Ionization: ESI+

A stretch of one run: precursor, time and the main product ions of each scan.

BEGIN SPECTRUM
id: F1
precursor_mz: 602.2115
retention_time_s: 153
Mass | Relative intensity
---: | ---:
249.1147 | 100
602.2087 | 55
267.1228 | 53
159.0795 | 12
233.1136 | 12
268.1390 | 12
221.1217 | 10
182.0906 | 10
116.9862 | 9
412.1408 | 9
271.3203 | 8
591.1876 | 8
167.0474 | 8
251.1319 | 7
376.0667 | 7
413.0802 | 7
590.4888 | 7
250.1153 | 7
421.0446 | 7
563.2161 | 7
231.1132 | 7
280.1790 | 7
325.1330 | 7
154.0922 | 6
429.2489 | 6
551.1797 | 6
309.0664 | 6
320.1060 | 6
385.1858 | 6
416.0466 | 6
521.1766 | 6
495.1640 | 6
537.1671 | 6
568.3165 | 6
145.0597 | 6
325.0691 | 6
END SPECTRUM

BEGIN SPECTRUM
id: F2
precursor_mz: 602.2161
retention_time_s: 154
Mass | Relative intensity
---: | ---:
249.1123 | 100
602.2075 | 37
204.0772 | 22
250.1104 | 19
187.0749 | 14
590.1887 | 14
599.1307 | 13
267.1281 | 12
594.8432 | 12
474.5378 | 11
251.1271 | 11
516.1246 | 11
181.0430 | 10
283.1590 | 10
495.1501 | 10
131.0898 | 10
264.0642 | 9
267.0175 | 9
514.1868 | 9
542.1945 | 9
195.0726 | 9
535.1723 | 9
383.0172 | 9
317.2117 | 8
419.1454 | 8
217.0686 | 8
255.0402 | 8
268.1418 | 8
496.1507 | 8
558.2103 | 8
191.0747 | 8
230.0704 | 8
398.7137 | 8
116.9795 | 7
247.0885 | 7
267.1085 | 7
END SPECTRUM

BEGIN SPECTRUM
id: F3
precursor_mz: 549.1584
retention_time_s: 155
Mass | Relative intensity
---: | ---:
549.1560 | 100
206.0553 | 16
181.0506 | 8
329.1036 | 5
305.1397 | 4
471.0620 | 4
460.0942 | 4
272.9695 | 4
547.2565 | 4
466.6843 | 3
442.0135 | 3
207.0616 | 3
236.0595 | 3
353.1580 | 3
387.1403 | 3
388.1588 | 3
472.9170 | 3
255.0569 | 3
293.0987 | 3
376.1033 | 3
266.9709 | 3
267.9854 | 3
428.1057 | 3
393.1091 | 3
442.1576 | 3
467.6576 | 3
156.0728 | 3
445.1512 | 3
474.1693 | 3
504.5156 | 3
273.0810 | 2
251.0514 | 2
319.0986 | 2
371.9476 | 2
413.1320 | 2
504.9241 | 2
END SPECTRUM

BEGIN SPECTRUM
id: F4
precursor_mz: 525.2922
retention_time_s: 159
Mass | Relative intensity
---: | ---:
525.2889 | 100
181.0502 | 10
185.0825 | 5
221.0628 | 4
247.0406 | 4
523.3375 | 3
365.1098 | 3
398.4774 | 3
405.0887 | 3
386.9330 | 3
386.4646 | 3
179.1124 | 3
355.9465 | 3
450.1085 | 3
202.0938 | 2
284.1414 | 2
448.5057 | 2
267.1582 | 2
523.2687 | 2
238.9709 | 2
242.0347 | 2
265.1318 | 2
371.0075 | 2
327.2012 | 2
443.1169 | 2
489.1663 | 2
133.0838 | 2
301.1280 | 2
411.1996 | 2
431.0508 | 2
450.9097 | 2
182.9583 | 2
219.0925 | 2
227.1634 | 2
283.1539 | 2
491.2356 | 2
END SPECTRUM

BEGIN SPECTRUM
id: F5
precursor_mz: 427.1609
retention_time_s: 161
Mass | Relative intensity
---: | ---:
427.1567 | 100
333.0843 | 13
215.0696 | 12
168.0177 | 11
283.9668 | 10
360.8948 | 10
359.1315 | 9
425.2079 | 9
249.1203 | 8
414.1069 | 8
271.1300 | 8
377.9838 | 8
212.0541 | 7
425.1418 | 7
271.2449 | 7
223.0885 | 6
230.0773 | 6
331.3773 | 6
305.1734 | 6
181.0437 | 6
330.0432 | 6
411.0111 | 6
247.0889 | 6
276.9867 | 6
155.0140 | 5
333.3698 | 5
386.8784 | 5
END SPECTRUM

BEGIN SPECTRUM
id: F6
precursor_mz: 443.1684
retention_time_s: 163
Mass | Relative intensity
---: | ---:
443.1687 | 100
231.0052 | 11
326.0573 | 11
361.0879 | 10
370.1039 | 10
395.1188 | 9
168.0700 | 8
201.0535 | 8
325.0288 | 8
255.0462 | 7
273.1054 | 7
215.0910 | 7
107.0879 | 7
417.9825 | 7
222.1012 | 6
334.0197 | 6
223.0879 | 6
237.0027 | 6
221.1120 | 6
293.1418 | 5
348.9899 | 5
399.1624 | 5
END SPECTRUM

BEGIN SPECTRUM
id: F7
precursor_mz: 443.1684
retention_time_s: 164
Mass | Relative intensity
---: | ---:
443.1665 | 100
181.1082 | 12
181.0461 | 11
205.0000 | 11
381.0767 | 11
115.0404 | 10
398.1068 | 10
261.0515 | 10
136.0363 | 9
286.1070 | 9
180.0780 | 9
261.0294 | 9
425.1140 | 9
203.1011 | 8
389.1369 | 8
205.1023 | 8
290.1097 | 8
310.9136 | 8
257.0490 | 7
325.0655 | 7
201.0024 | 7
341.0970 | 7
329.1326 | 7
185.1151 | 6
324.1244 | 6
249.0656 | 6
308.1134 | 6
310.1614 | 6
343.0593 | 6
425.1982 | 6
END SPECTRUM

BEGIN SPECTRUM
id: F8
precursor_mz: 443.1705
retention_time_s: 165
Mass | Relative intensity
---: | ---:
443.1699 | 100
263.0253 | 12
362.1808 | 11
149.0117 | 11
178.1289 | 11
435.5302 | 9
441.1800 | 9
441.2309 | 9
378.0718 | 8
185.0618 | 8
235.0568 | 7
115.0446 | 7
170.9816 | 7
227.0777 | 7
279.1365 | 6
295.0015 | 6
296.9508 | 6
327.0154 | 6
349.1927 | 6
276.0930 | 6
329.8286 | 6
END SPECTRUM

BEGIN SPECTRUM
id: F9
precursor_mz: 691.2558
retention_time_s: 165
Mass | Relative intensity
---: | ---:
691.2626 | 100
181.0572 | 18
546.1893 | 18
545.1984 | 11
423.1204 | 10
244.0156 | 9
583.1127 | 9
403.0359 | 9
363.2175 | 9
470.2175 | 9
461.0438 | 8
622.1757 | 8
269.1414 | 8
588.9257 | 8
100.9457 | 8
390.0969 | 8
265.0601 | 7
315.1432 | 7
513.5626 | 7
673.2797 | 7
658.2290 | 7
157.0618 | 7
232.8701 | 7
254.1141 | 7
585.4281 | 7
623.0334 | 7
478.0209 | 6
515.1368 | 6
596.9734 | 6
667.4565 | 6
110.0654 | 6
489.1380 | 6
498.1516 | 6
539.1268 | 6
543.1610 | 6
603.0548 | 6
END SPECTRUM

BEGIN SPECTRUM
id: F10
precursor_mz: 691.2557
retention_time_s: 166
Mass | Relative intensity
---: | ---:
691.2619 | 100
545.1961 | 15
267.1555 | 13
546.2038 | 10
85.0266 | 6
622.1910 | 5
248.9147 | 4
448.4615 | 4
669.4774 | 4
183.0672 | 4
275.0168 | 4
400.0641 | 4
406.0682 | 4
547.1984 | 4
622.0364 | 4
448.5483 | 4
323.0390 | 3
410.9861 | 3
505.1065 | 3
529.2170 | 3
377.0846 | 3
396.1548 | 3
631.0992 | 3
203.0460 | 3
448.1409 | 3
545.1182 | 3
593.6779 | 3
618.1930 | 3
181.0468 | 3
603.0324 | 3
405.1072 | 3
513.2123 | 3
518.6189 | 3
365.1930 | 3
386.1085 | 3
548.1720 | 3
END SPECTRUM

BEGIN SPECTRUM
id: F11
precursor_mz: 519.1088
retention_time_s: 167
Mass | Relative intensity
---: | ---:
519.1137 | 100
501.1035 | 23
263.0045 | 8
472.1333 | 7
481.5005 | 7
357.1658 | 7
133.0866 | 6
181.0503 | 6
265.1713 | 6
191.1147 | 6
327.2102 | 6
134.0726 | 5
323.0700 | 5
457.1181 | 5
182.0894 | 5
245.0373 | 5
326.1540 | 5
109.0671 | 5
267.1517 | 5
337.1634 | 5
470.2122 | 5
477.2477 | 5
314.1648 | 5
340.1812 | 5
502.1002 | 5
203.0094 | 4
289.1103 | 4
400.0202 | 4
517.2598 | 4
193.9950 | 4
364.0006 | 4
438.1892 | 4
496.8310 | 4
END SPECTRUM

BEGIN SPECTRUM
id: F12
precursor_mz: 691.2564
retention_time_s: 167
Mass | Relative intensity
---: | ---:
691.2606 | 100
545.2057 | 27
181.0510 | 24
469.4031 | 12
533.0272 | 11
546.2120 | 11
267.1547 | 10
416.6657 | 10
554.1042 | 10
629.1335 | 10
209.1511 | 9
427.0369 | 9
570.6210 | 9
447.1033 | 8
323.0462 | 8
446.7267 | 8
599.5849 | 8
668.4929 | 8
134.9722 | 8
172.0829 | 8
419.0956 | 8
447.0512 | 8
561.2042 | 8
349.1913 | 7
529.6368 | 7
579.0618 | 7
261.1854 | 7
281.0749 | 7
283.9991 | 7
273.1540 | 7
429.0504 | 7
432.4448 | 7
519.0979 | 7
571.0988 | 7
600.1428 | 7
622.0857 | 7
END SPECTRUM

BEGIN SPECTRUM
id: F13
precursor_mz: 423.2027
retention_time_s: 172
Mass | Relative intensity
---: | ---:
167.0695 | 100
193.0867 | 19
387.1829 | 15
355.1501 | 14
163.0757 | 11
405.1946 | 10
233.1220 | 9
187.0766 | 7
168.0769 | 7
161.0601 | 5
137.0637 | 4
133.0645 | 4
252.1465 | 3
131.0484 | 3
388.1787 | 3
295.1331 | 2
242.0462 | 2
173.0928 | 2
251.1303 | 2
237.1155 | 2
406.2005 | 2
356.1481 | 2
322.0842 | 2
151.0829 | 2
203.0716 | 2
END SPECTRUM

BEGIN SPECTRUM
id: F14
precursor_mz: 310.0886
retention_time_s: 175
Mass | Relative intensity
---: | ---:
310.0918 | 100
288.0558 | 47
283.0504 | 46
197.0424 | 38
302.0087 | 38
236.0730 | 36
120.0854 | 34
228.0358 | 31
241.9570 | 31
253.1075 | 31
109.1044 | 30
177.0612 | 30
202.0474 | 30
235.0992 | 30
180.9844 | 29
143.0725 | 26
198.0608 | 25
221.0836 | 25
252.0290 | 25
85.0630 | 24
241.0431 | 24
293.1996 | 24
169.0791 | 23
211.0728 | 22
275.0691 | 22
293.0683 | 22
308.1094 | 22
167.0738 | 21
197.0103 | 21
137.0201 | 18
308.1505 | 18
END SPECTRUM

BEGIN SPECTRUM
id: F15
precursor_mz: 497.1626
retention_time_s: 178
Mass | Relative intensity
---: | ---:
497.1629 | 100
103.0402 | 13
162.0301 | 10
302.8265 | 9
371.0405 | 9
442.6639 | 8
347.1072 | 8
440.0326 | 8
455.0603 | 8
189.0275 | 8
213.0816 | 8
364.1497 | 8
440.0882 | 7
223.0603 | 7
261.1244 | 7
152.1139 | 6
241.0745 | 6
326.0633 | 6
191.0925 | 6
215.0270 | 6
241.0398 | 6
257.0717 | 6
405.0480 | 6
461.2440 | 6
163.0282 | 6
235.1323 | 6
220.9641 | 5
239.0928 | 5
262.9670 | 5
367.1360 | 5
403.9513 | 5
181.0520 | 5
339.1292 | 5
124.9949 | 5
250.0394 | 5
317.0960 | 5
END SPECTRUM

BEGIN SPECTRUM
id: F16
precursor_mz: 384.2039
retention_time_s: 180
Mass | Relative intensity
---: | ---:
384.2052 | 100
205.1323 | 12
381.7038 | 9
299.1421 | 8
89.0594 | 7
135.0793 | 6
363.1767 | 6
253.0699 | 5
134.0895 | 5
262.0933 | 5
338.0487 | 5
278.1147 | 5
280.9947 | 5
221.0700 | 4
377.6550 | 4
151.1055 | 4
179.0969 | 4
279.1320 | 4
335.1580 | 4
301.1099 | 4
249.1234 | 3
379.3702 | 3
136.9901 | 3
161.0129 | 3
330.3280 | 3
344.8782 | 3
354.0622 | 3
END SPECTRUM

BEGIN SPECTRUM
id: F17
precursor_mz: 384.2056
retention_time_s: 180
Mass | Relative intensity
---: | ---:
384.2014 | 100
381.6997 | 7
382.2036 | 7
249.0505 | 6
374.2134 | 5
220.0304 | 5
175.1005 | 5
225.0304 | 5
379.7960 | 5
382.2609 | 5
143.0494 | 4
201.9610 | 4
333.2416 | 4
313.1995 | 4
181.0493 | 4
207.0591 | 4
323.1130 | 4
341.9370 | 4
126.1264 | 4
189.0504 | 4
331.1642 | 4
251.9408 | 3
317.7416 | 3
367.2599 | 3
374.0789 | 3
336.1880 | 3
373.2084 | 3
253.0056 | 3
300.9858 | 3
367.1989 | 3
168.9101 | 3
354.8295 | 3
301.0500 | 3
381.1850 | 3
END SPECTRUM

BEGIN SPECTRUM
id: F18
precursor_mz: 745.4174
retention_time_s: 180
Mass | Relative intensity
---: | ---:
745.4234 | 100
495.3206 | 11
622.0263 | 10
351.9648 | 9
743.3474 | 9
352.9694 | 8
182.0500 | 7
361.0564 | 7
383.0525 | 7
540.0105 | 7
604.1191 | 7
726.2086 | 7
573.0072 | 7
664.0496 | 6
534.5708 | 6
659.9890 | 6
184.0748 | 6
389.0273 | 6
457.1985 | 6
607.7341 | 6
698.5641 | 6
506.0667 | 6
531.0431 | 6
89.0584 | 5
237.0630 | 5
341.1967 | 5
525.1899 | 5
230.0071 | 5
363.0647 | 5
460.3546 | 5
490.1344 | 5
496.9565 | 5
520.8672 | 5
584.1193 | 5
628.0656 | 5
741.4655 | 5
END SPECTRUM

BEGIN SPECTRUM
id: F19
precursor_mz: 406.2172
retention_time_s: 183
Mass | Relative intensity
---: | ---:
406.2177 | 100
403.7106 | 14
236.9754 | 8
335.1669 | 6
375.0984 | 6
243.0122 | 6
251.0696 | 6
347.2025 | 6
287.0542 | 5
143.0041 | 5
166.0810 | 5
254.1563 | 5
281.0005 | 5
261.0997 | 5
404.7061 | 5
187.1060 | 4
200.0181 | 4
312.2061 | 4
325.2006 | 4
353.1877 | 4
160.0493 | 4
339.0613 | 4
404.2014 | 4
131.0528 | 4
207.0646 | 4
349.1708 | 4
354.9410 | 4
381.7110 | 4
147.0411 | 3
175.1082 | 3
333.1939 | 3
375.1445 | 3
215.0214 | 3
END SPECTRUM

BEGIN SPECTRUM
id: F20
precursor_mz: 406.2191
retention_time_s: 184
Mass | Relative intensity
---: | ---:
406.2156 | 100
404.1978 | 15
187.9993 | 11
167.0623 | 10
144.0772 | 9
221.1366 | 8
180.9573 | 7
195.9870 | 7
282.0853 | 7
314.0086 | 7
368.1135 | 7
240.0616 | 6
89.0596 | 6
102.9470 | 6
133.0839 | 6
321.1197 | 6
206.1370 | 6
347.0936 | 6
232.1270 | 5
251.1308 | 5
305.0201 | 5
347.1460 | 5
166.0878 | 5
204.9712 | 5
382.1056 | 5
344.1652 | 5
403.7085 | 4
351.1996 | 4
END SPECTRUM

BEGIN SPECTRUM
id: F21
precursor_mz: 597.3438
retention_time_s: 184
Mass | Relative intensity
---: | ---:
597.3480 | 100
335.2090 | 12
223.1023 | 11
182.9974 | 10
353.0260 | 10
407.0736 | 9
171.0667 | 8
414.2189 | 8
470.0454 | 8
236.9702 | 8
442.5013 | 8
262.9772 | 8
391.0703 | 8
447.9918 | 8
481.0965 | 8
474.1318 | 7
509.0469 | 7
201.0615 | 7
392.9253 | 7
434.9382 | 7
587.1005 | 7
117.0023 | 7
253.0652 | 7
315.1469 | 7
505.1182 | 7
540.2691 | 7
169.0476 | 6
355.9661 | 6
532.7678 | 6
431.0478 | 6
457.0760 | 6
595.1758 | 6
352.9760 | 6
END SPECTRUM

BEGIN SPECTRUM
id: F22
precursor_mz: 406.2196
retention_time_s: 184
Mass | Relative intensity
---: | ---:
406.2161 | 100
403.7080 | 16
188.1057 | 9
351.0488 | 7
146.0926 | 7
279.0651 | 7
135.0782 | 7
201.9413 | 7
219.1024 | 7
391.0897 | 6
265.0280 | 6
235.0277 | 6
205.0396 | 6
313.0327 | 6
369.2144 | 5
209.0743 | 5
387.1750 | 5
274.9655 | 5
291.0690 | 5
298.0321 | 5
271.0973 | 4
309.9969 | 4
387.0311 | 4
404.1382 | 4
116.9877 | 4
224.9529 | 4
332.2253 | 4
396.0377 | 4
223.0948 | 4
249.1900 | 4
201.0130 | 3
335.1076 | 3
226.8781 | 3
334.9207 | 3
388.1798 | 3
END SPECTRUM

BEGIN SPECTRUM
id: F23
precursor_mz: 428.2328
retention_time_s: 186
Mass | Relative intensity
---: | ---:
428.2304 | 100
425.7149 | 10
166.0866 | 7
241.1206 | 7
275.0320 | 6
266.7466 | 6
282.0862 | 6
403.2119 | 5
145.1022 | 5
222.1341 | 5
207.0552 | 5
349.0847 | 5
407.0897 | 4
232.0659 | 4
241.9934 | 4
381.0901 | 4
149.0090 | 4
344.0104 | 4
382.7471 | 4
161.1167 | 4
225.1134 | 4
170.9517 | 4
188.0976 | 4
263.0073 | 3
281.0362 | 3
245.0798 | 3
292.9937 | 3
133.0837 | 3
323.0522 | 3
248.1481 | 3
311.1606 | 3
331.1656 | 3
411.0224 | 3
203.1136 | 3
360.0055 | 3
371.0563 | 3
END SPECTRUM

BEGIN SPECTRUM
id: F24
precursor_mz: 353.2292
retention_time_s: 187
Mass | Relative intensity
---: | ---:
353.2332 | 100
335.2224 | 9
285.0218 | 8
261.0372 | 8
262.9698 | 8
120.9689 | 8
263.0834 | 8
275.1660 | 8
286.9415 | 8
137.0004 | 7
307.9911 | 7
204.9372 | 7
327.1309 | 7
234.0325 | 7
207.0101 | 7
231.0587 | 7
153.0901 | 6
155.0011 | 6
250.1468 | 6
272.1674 | 6
247.9331 | 6
351.2148 | 6
144.0918 | 5
351.1848 | 5
97.0611 | 5
END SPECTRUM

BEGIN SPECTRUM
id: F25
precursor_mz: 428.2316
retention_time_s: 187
Mass | Relative intensity
---: | ---:
428.2323 | 100
425.7284 | 14
417.2332 | 9
379.1480 | 8
120.9876 | 8
168.1099 | 7
171.1123 | 7
310.0136 | 6
180.0158 | 6
309.1999 | 6
426.2121 | 5
199.0579 | 5
161.0527 | 5
237.0468 | 5
293.0131 | 5
179.0843 | 5
207.0126 | 5
257.0612 | 5
371.0503 | 5
219.0194 | 5
253.0540 | 5
362.1159 | 5
426.7193 | 5
249.0657 | 4
329.0612 | 4
281.0623 | 4
384.9650 | 4
386.9586 | 4
81.9865 | 4
209.8936 | 4
353.0866 | 4
232.0746 | 4
247.0787 | 3
313.2148 | 3
330.1546 | 3
412.2643 | 3
END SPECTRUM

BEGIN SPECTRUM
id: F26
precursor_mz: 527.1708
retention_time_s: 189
Mass | Relative intensity
---: | ---:
181.0488 | 100
185.0807 | 21
343.1048 | 10
325.0983 | 7
182.0500 | 7
199.0639 | 6
154.0619 | 3
275.0955 | 3
493.0839 | 3
260.1049 | 3
525.2200 | 3
293.0978 | 2
465.1364 | 2
353.1110 | 2
525.1927 | 2
206.1635 | 2
262.0572 | 2
155.0415 | 2
480.4380 | 2
END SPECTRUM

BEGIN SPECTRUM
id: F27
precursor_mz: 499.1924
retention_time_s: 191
Mass | Relative intensity
---: | ---:
151.0386 | 100
499.1978 | 63
185.0801 | 33
313.0953 | 32
169.0497 | 17
295.0810 | 9
482.2733 | 8
253.0698 | 7
314.0985 | 7
261.0219 | 6
296.0839 | 6
374.0539 | 6
323.1752 | 5
376.1121 | 5
388.0197 | 5
412.0316 | 5
435.0132 | 5
93.0418 | 5
320.0870 | 5
389.1203 | 5
428.1504 | 5
127.0405 | 5
308.1296 | 5
345.9875 | 5
186.0607 | 4
337.0694 | 4
490.2708 | 4
152.0386 | 4
447.0332 | 4
181.0112 | 4
186.0842 | 4
347.0379 | 4
111.9854 | 4
227.9352 | 4
266.1510 | 4
145.0475 | 4
END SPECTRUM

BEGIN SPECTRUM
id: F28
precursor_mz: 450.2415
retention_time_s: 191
Mass | Relative intensity
---: | ---:
450.2433 | 100
89.0476 | 12
257.0717 | 9
443.0309 | 8
187.1100 | 8
225.1650 | 7
117.0929 | 7
133.0869 | 7
210.1166 | 7
398.7252 | 7
185.0629 | 7
439.2577 | 6
125.0823 | 6
155.1026 | 6
235.0179 | 6
257.1205 | 6
299.0876 | 6
323.1577 | 6
374.1402 | 6
360.1402 | 5
391.2111 | 5
441.2122 | 5
264.1516 | 5
387.2530 | 5
447.7435 | 5
195.0616 | 5
447.3358 | 5
254.1473 | 5
356.1812 | 5
421.2308 | 5
225.0260 | 4
376.9175 | 4
380.8661 | 4
150.0964 | 4
173.0126 | 4
192.9616 | 4
END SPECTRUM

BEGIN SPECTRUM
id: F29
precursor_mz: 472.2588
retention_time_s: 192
Mass | Relative intensity
---: | ---:
472.2584 | 100
133.0844 | 11
469.2501 | 10
461.7645 | 6
470.7541 | 5
469.1987 | 5
210.1171 | 5
347.0728 | 5
330.9534 | 5
447.0770 | 5
258.9616 | 4
470.2632 | 4
124.9920 | 4
255.0937 | 4
199.0622 | 4
329.7788 | 4
335.1210 | 4
381.9486 | 4
177.1177 | 4
393.0717 | 4
232.1408 | 4
305.1382 | 4
342.9006 | 4
393.1315 | 4
469.7334 | 4
89.0597 | 3
170.9342 | 3
356.0074 | 3
365.0264 | 3
411.2130 | 3
468.1035 | 3
178.9964 | 3
197.0304 | 3
189.0440 | 3
269.0664 | 3
363.0956 | 3
END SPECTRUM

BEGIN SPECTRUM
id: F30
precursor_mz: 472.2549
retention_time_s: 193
Mass | Relative intensity
---: | ---:
472.2569 | 100
469.2329 | 26
290.9489 | 12
470.2673 | 12
350.1762 | 11
294.1154 | 11
470.1393 | 11
271.9519 | 10
469.7493 | 10
298.1247 | 10
433.1252 | 10
201.0107 | 9
205.9587 | 9
245.9370 | 9
421.1888 | 9
281.0886 | 9
312.1903 | 9
408.9965 | 9
462.2635 | 9
465.7182 | 9
172.9981 | 8
436.0561 | 8
207.9520 | 8
310.9942 | 8
434.1156 | 8
292.2618 | 8
311.9467 | 8
455.4054 | 8
182.9648 | 7
303.0448 | 7
210.1214 | 7
288.9282 | 7
289.1059 | 7
314.0662 | 7
366.1416 | 7
367.9711 | 7
END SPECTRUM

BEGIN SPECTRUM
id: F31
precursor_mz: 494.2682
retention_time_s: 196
Mass | Relative intensity
---: | ---:
494.2706 | 100
491.2581 | 16
387.1435 | 12
185.0923 | 11
449.0240 | 9
426.0291 | 9
482.2209 | 9
162.0659 | 8
246.9980 | 8
483.2668 | 8
443.0346 | 7
282.0049 | 7
314.1830 | 6
337.1520 | 6
253.0736 | 6
165.0641 | 6
389.1474 | 5
491.2173 | 5
311.0473 | 5
347.1071 | 5
403.0550 | 5
309.9788 | 5
457.0322 | 5
175.0865 | 4
265.1665 | 4
395.1746 | 4
409.0090 | 4
460.1021 | 4
477.1581 | 4
233.0061 | 4
END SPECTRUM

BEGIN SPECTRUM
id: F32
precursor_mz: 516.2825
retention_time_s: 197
Mass | Relative intensity
---: | ---:
516.2886 | 100
89.0605 | 16
232.1290 | 15
513.2654 | 15
258.9072 | 14
503.1428 | 11
98.9728 | 11
426.0501 | 11
351.9813 | 10
110.9733 | 10
195.0678 | 9
187.1437 | 9
489.1232 | 9
168.0310 | 8
107.0465 | 8
290.9187 | 8
298.0631 | 8
469.2398 | 8
133.0844 | 7
253.1937 | 7
255.0404 | 7
360.1170 | 7
502.2625 | 7
258.9763 | 7
262.0769 | 7
371.1451 | 7
219.9373 | 7
225.0412 | 7
298.9808 | 7
318.8810 | 7
381.0715 | 7
459.5079 | 7
502.4252 | 7
513.8091 | 7
176.1455 | 6
320.9738 | 6
END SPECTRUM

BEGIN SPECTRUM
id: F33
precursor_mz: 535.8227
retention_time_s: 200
Mass | Relative intensity
---: | ---:
251.0910 | 100
166.0907 | 92
185.1057 | 81
535.8273 | 81
363.9676 | 78
327.1823 | 76
395.0816 | 76
490.0217 | 76
221.0909 | 73
451.1332 | 73
499.0690 | 73
128.9865 | 70
446.0105 | 70
156.9639 | 68
181.0463 | 68
208.1059 | 68
231.0642 | 68
433.2123 | 68
490.0761 | 65
514.2084 | 65
527.8170 | 62
117.0551 | 59
227.0070 | 59
233.0403 | 59
394.7960 | 59
450.1501 | 59
249.0361 | 57
262.0400 | 57
265.9796 | 54
513.0260 | 54
528.2639 | 54
231.0191 | 51
436.9850 | 51
496.9692 | 51
511.0077 | 51
515.1483 | 51
END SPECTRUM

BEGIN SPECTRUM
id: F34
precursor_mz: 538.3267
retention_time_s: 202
Mass | Relative intensity
---: | ---:
89.0606 | 100
133.0873 | 98
243.1532 | 85
536.2677 | 61
535.7943 | 55
155.1142 | 44
247.1384 | 39
309.1983 | 38
480.7433 | 38
329.1077 | 37
283.0916 | 36
267.1274 | 35
87.0461 | 34
331.0135 | 33
203.0488 | 29
234.9911 | 29
394.0254 | 29
207.0271 | 28
371.2198 | 27
445.0921 | 27
263.0351 | 26
357.1865 | 26
450.1312 | 26
209.0831 | 25
317.2025 | 24
432.0650 | 24
477.2535 | 24
527.8248 | 24
534.7310 | 24
166.0930 | 23
246.9142 | 23
354.1345 | 23
187.0064 | 22
284.0002 | 22
307.9760 | 22
501.0055 | 22
END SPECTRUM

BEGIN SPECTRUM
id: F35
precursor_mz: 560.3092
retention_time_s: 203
Mass | Relative intensity
---: | ---:
560.3092 | 100
457.9800 | 9
254.1376 | 9
89.0640 | 8
103.0768 | 8
251.1272 | 7
319.1030 | 7
341.0805 | 7
549.3088 | 7
256.0186 | 6
555.4690 | 6
308.0202 | 6
494.2378 | 6
557.8115 | 6
141.0982 | 6
391.9627 | 6
387.2446 | 6
391.1181 | 6
275.0388 | 5
351.2216 | 5
502.0316 | 5
448.9409 | 5
457.1172 | 5
524.6437 | 5
558.1920 | 5
133.0858 | 5
265.0803 | 5
355.1468 | 5
392.8641 | 5
437.0122 | 5
462.0609 | 5
558.0331 | 5
243.0122 | 4
517.1324 | 4
243.1519 | 4
267.0938 | 4
END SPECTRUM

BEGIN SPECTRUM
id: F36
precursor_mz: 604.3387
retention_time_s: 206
Mass | Relative intensity
---: | ---:
604.3312 | 100
285.0089 | 14
221.0536 | 12
301.1312 | 12
236.2825 | 11
269.1018 | 11
358.1754 | 11
382.9220 | 11
276.1532 | 11
396.9728 | 11
602.3649 | 11
327.1412 | 11
360.1460 | 11
249.9844 | 10
443.4855 | 10
540.1960 | 10
177.1143 | 10
235.9393 | 10
133.9823 | 10
195.0495 | 10
424.7849 | 10
476.1767 | 10
227.1151 | 9
369.2482 | 9
419.1718 | 9
495.1197 | 9
224.0039 | 8
347.0394 | 8
458.5155 | 8
177.0631 | 8
320.1420 | 8
371.1572 | 8
485.0307 | 8
532.2177 | 8
567.1313 | 8
161.0495 | 8
END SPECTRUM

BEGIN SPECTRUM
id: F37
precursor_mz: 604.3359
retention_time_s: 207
Mass | Relative intensity
---: | ---:
604.3357 | 100
601.8329 | 9
601.3236 | 8
602.3735 | 8
593.3435 | 7
177.1010 | 6
237.1517 | 6
486.1349 | 5
99.0504 | 5
430.0727 | 5
572.9810 | 5
302.0592 | 5
374.2348 | 5
549.0977 | 5
427.4786 | 4
311.0103 | 4
232.0685 | 4
262.1281 | 4
428.9594 | 4
535.4554 | 4
559.1328 | 4
181.0522 | 4
480.8704 | 4
141.0822 | 4
142.9385 | 4
369.0851 | 4
593.8539 | 4
162.9879 | 4
371.1369 | 4
79.0505 | 3
171.0437 | 3
243.1312 | 3
459.0348 | 3
363.1418 | 3
525.1814 | 3
561.0065 | 3
END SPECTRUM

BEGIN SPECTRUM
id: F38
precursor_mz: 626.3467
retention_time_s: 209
Mass | Relative intensity
---: | ---:
623.0316 | 100
624.0355 | 20
626.3381 | 9
541.0076 | 8
622.0255 | 7
245.9375 | 7
477.9861 | 5
559.0157 | 5
394.9740 | 4
351.9587 | 4
331.9578 | 4
227.9238 | 4
623.8895 | 4
285.9511 | 3
312.9453 | 3
373.9722 | 3
456.9865 | 3
413.9828 | 3
247.9335 | 3
271.0030 | 3
458.9942 | 3
248.9154 | 3
393.9660 | 3
350.9664 | 2
332.9513 | 2
330.9491 | 2
228.9887 | 2
287.9465 | 2
232.9294 | 2
243.9392 | 2
478.9859 | 2
412.9787 | 2
END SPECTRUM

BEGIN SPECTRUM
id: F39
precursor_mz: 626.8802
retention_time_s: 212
Mass | Relative intensity
---: | ---:
624.0320 | 100
623.0356 | 59
625.0272 | 15
560.0016 | 11
288.9338 | 10
227.9231 | 8
177.1099 | 7
311.9628 | 7
402.0515 | 7
622.0012 | 7
357.9307 | 7
267.9390 | 6
479.9753 | 6
541.0051 | 6
248.9168 | 6
274.9361 | 6
278.9070 | 6
225.9347 | 6
264.9692 | 6
289.9571 | 6
270.9471 | 6
133.0857 | 5
243.9519 | 5
267.1045 | 5
363.2019 | 5
193.0760 | 5
240.9693 | 5
455.9948 | 5
151.9434 | 5
199.0962 | 5
247.9131 | 5
272.9367 | 5
292.9283 | 5
541.9763 | 5
626.8862 | 5
245.9357 | 5
END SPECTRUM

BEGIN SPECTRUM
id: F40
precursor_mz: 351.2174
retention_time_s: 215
Mass | Relative intensity
---: | ---:
349.1873 | 100
292.0692 | 81
138.0682 | 74
235.0841 | 74
211.0816 | 70
149.0215 | 65
289.9825 | 60
303.0245 | 60
99.0775 | 58
151.0979 | 58
313.9435 | 58
256.0256 | 56
193.1116 | 51
269.1145 | 51
319.0022 | 51
207.0589 | 49
246.9745 | 49
105.0698 | 47
145.0001 | 42
180.1114 | 42
187.9964 | 42
203.0192 | 42
265.0905 | 42
304.8924 | 40
146.1065 | 37
215.0564 | 37
347.0552 | 37
END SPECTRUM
